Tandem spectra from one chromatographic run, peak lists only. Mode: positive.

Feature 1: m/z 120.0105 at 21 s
120.010 999
78.983 311
96.994 189
102.010 91
96.975 60
101.003 41

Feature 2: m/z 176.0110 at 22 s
156.957 999
158.006 983
138.943 713
176.013 682
150.012 587
147.991 476
149.969 412
115.028 396
124.993 396
139.951 396
150.155 380
106.990 349
84.958 301
134.941 301
157.978 301

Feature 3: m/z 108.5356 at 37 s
96.010 999
78.000 345
97.952 333
90.946 296
98.875 148

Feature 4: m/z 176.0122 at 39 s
176.012 999
158.008 827
170.963 565
156.965 343
140.959 222
88.011 212

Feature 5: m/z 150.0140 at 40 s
150.013 999
84.960 213
132.001 164
118.006 124
127.985 120
136.969 98
104.010 58
106.021 49

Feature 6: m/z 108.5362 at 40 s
96.008 999
77.997 484
87.004 343
105.008 272

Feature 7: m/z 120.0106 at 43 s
120.010 999
96.994 257
78.984 195
115.003 52

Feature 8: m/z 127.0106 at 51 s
84.958 999
120.980 235
102.971 133
118.037 124
93.014 84
99.001 84
124.005 77

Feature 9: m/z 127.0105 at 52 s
84.959 999
102.971 131
104.964 73
127.008 73
118.008 71
125.036 69
86.993 62
124.990 40

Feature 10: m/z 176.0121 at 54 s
176.012 999
156.959 752
150.016 517
158.969 435
133.979 388
172.939 388
130.969 353
148.977 329
157.998 317
149.991 294
106.992 282
134.988 282
116.972 259
143.014 235
92.947 223
165.007 212
159.965 153

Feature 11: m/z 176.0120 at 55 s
176.012 999
156.959 448
125.003 243
135.977 243
141.995 243
158.001 231
120.944 218
158.964 211
84.957 186
160.966 147
132.004 141
120.918 128
136.955 128
150.012 115
152.953 102

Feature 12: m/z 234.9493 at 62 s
234.949 999
231.934 127
216.020 112
193.071 79
198.909 79
213.920 79
194.907 75
216.936 67

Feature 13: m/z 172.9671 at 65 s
162.005 999
150.015 717
143.989 662
172.968 586
84.958 423
130.963 380
149.996 304
151.989 293
116.004 282
132.001 282
125.983 271
146.029 261
120.978 250
154.964 239
149.940 206
102.961 195
131.926 195
156.957 174

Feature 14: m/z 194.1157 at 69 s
194.115 999
191.049 138
170.981 115
152.031 111
161.034 108
135.045 96
189.131 96
170.042 85
183.905 85
116.995 65
142.977 61
136.048 58

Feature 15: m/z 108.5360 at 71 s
98.512 999
87.003 483
97.512 182
88.088 64
106.046 46

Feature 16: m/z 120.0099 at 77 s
120.010 999
78.983 232
96.996 154
117.041 119

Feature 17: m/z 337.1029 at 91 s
337.102 999
312.932 119
294.915 107
290.892 79
314.891 77
277.175 58
315.971 56
334.410 56
269.906 54
317.933 50
201.084 48
315.915 48
316.862 48
324.082 48
281.855 46
118.940 44
322.902 44
335.135 44
211.874 40
284.039 38
321.917 34
206.984 30

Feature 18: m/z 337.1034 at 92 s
337.104 999
294.916 188
219.965 98
252.939 75
315.848 75
318.907 75
321.911 75
258.886 69
314.907 66
314.933 57
251.065 54
276.903 54
317.930 54
294.890 51
312.914 48
259.889 45

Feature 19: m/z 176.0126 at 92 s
156.964 999
165.956 524
176.015 508
97.007 459
161.033 459
138.950 409
161.965 409
167.016 377
159.946 344
161.139 278

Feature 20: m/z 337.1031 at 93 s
337.102 999
294.914 119
312.922 115
308.907 80
288.919 66
240.932 59
146.924 58
290.908 58
299.909 51
167.009 44
260.879 42
215.066 39
291.014 39
292.892 39
313.997 37
218.946 35
170.965 33
258.932 33
314.920 33
268.920 28
317.930 28
276.913 26

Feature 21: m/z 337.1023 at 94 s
337.103 999
294.917 113
128.164 70
299.936 70
335.134 56
312.948 54
314.048 47
324.884 47
312.896 43
286.908 41
309.917 41
127.934 39
296.839 39
244.913 27
296.080 27

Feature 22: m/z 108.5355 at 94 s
96.007 999
87.004 232
97.853 204
86.991 134

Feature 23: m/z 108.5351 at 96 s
87.007 999
96.008 863
82.998 484
77.997 318

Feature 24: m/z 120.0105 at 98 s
120.011 999
115.006 122
78.985 82

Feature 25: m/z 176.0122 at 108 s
106.993 999
138.949 999
153.051 999
163.999 940
144.000 734
172.974 734
150.013 676
106.025 617
125.988 617
88.945 588
84.960 529
154.916 352
176.011 352

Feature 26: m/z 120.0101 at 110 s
120.011 999
96.991 390
78.983 323
104.977 79
92.048 49

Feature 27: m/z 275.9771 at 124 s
234.951 999
252.962 412
229.083 391
202.086 375
257.966 304
216.973 270
229.998 266
274.147 179
197.017 158
228.952 158
235.954 154
273.082 150
254.962 142
254.018 133
99.983 121
198.934 121
216.949 117
207.971 112
231.003 112
144.073 104
236.953 104
268.042 104

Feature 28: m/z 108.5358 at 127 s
96.008 999
87.004 263
105.005 205
106.026 177
86.988 120

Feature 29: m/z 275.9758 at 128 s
234.948 999
252.961 784
198.956 502
216.942 453
257.963 307
216.967 210
242.926 210
256.134 190
230.089 180
158.910 171
228.950 141
235.946 136
211.996 132
203.937 127
202.094 117
242.957 117
196.993 112
230.994 112
174.056 107
84.960 102
211.927 102
239.923 102

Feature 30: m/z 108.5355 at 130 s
96.010 999
87.003 521
105.013 433
90.072 235
84.960 198

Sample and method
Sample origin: Citrus sinensis
Acquired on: maXis 4G
Preparation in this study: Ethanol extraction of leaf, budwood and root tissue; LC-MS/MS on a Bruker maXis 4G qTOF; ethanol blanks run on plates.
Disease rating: 3.5
Health: Sick
Extract: ethanol
Genotype: rootstock Sour Orange
Strain: Parson Brown scion
Material: Budwood
Setting: orchard grove
Title: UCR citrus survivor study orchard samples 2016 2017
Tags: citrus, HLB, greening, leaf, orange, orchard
